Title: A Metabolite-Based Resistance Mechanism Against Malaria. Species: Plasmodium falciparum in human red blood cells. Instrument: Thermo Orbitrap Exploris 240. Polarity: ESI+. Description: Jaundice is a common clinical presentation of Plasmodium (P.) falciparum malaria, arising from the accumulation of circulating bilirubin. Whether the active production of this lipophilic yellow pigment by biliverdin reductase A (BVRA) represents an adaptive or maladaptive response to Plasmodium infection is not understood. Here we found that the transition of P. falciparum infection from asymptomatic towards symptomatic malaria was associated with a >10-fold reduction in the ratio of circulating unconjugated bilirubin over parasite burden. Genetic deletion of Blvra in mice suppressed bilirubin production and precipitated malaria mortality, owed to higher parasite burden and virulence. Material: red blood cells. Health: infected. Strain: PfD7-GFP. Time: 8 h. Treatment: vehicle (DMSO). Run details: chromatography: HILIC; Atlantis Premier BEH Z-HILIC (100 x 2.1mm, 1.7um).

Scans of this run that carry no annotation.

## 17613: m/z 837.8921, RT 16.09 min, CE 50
(110.072,999) (149.843,358) (199.976,379) (312.021,343) (558.279,356)

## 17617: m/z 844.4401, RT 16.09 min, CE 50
(654.362,999) (693.377,869) (708.355,919) (725.069,759) (737.407,753) (767.441,978)

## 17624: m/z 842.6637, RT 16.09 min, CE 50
(457.206,653) (467.187,999) (767.433,860)

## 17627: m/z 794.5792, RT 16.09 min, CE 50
(84.081,999) (110.071,763) (117.574,821) (178.534,716) (237.918,747) (323.428,841) (434.587,875)

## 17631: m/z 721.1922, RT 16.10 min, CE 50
(654.348,999) (686.866,781)

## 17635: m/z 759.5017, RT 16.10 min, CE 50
(562.594,905) (654.369,999)

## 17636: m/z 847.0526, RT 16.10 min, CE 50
(767.436,999)

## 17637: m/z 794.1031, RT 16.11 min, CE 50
(84.081,999) (110.072,668) (197.597,457) (228.429,692) (278.182,465)

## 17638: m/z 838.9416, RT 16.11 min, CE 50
(110.071,999) (120.081,306) (129.103,249) (136.075,144) (154.992,122) (199.908,126) (494.892,123)

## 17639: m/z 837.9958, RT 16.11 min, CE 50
(110.071,999) (129.102,458) (358.910,350) (584.990,334) (735.796,358)

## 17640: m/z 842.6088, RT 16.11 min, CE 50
(405.216,470) (631.350,531) (654.361,669) (701.197,525) (767.448,999) (820.494,541)

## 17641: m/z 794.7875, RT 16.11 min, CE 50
(110.071,999) (133.456,519) (162.851,470) (163.735,504) (228.434,677)
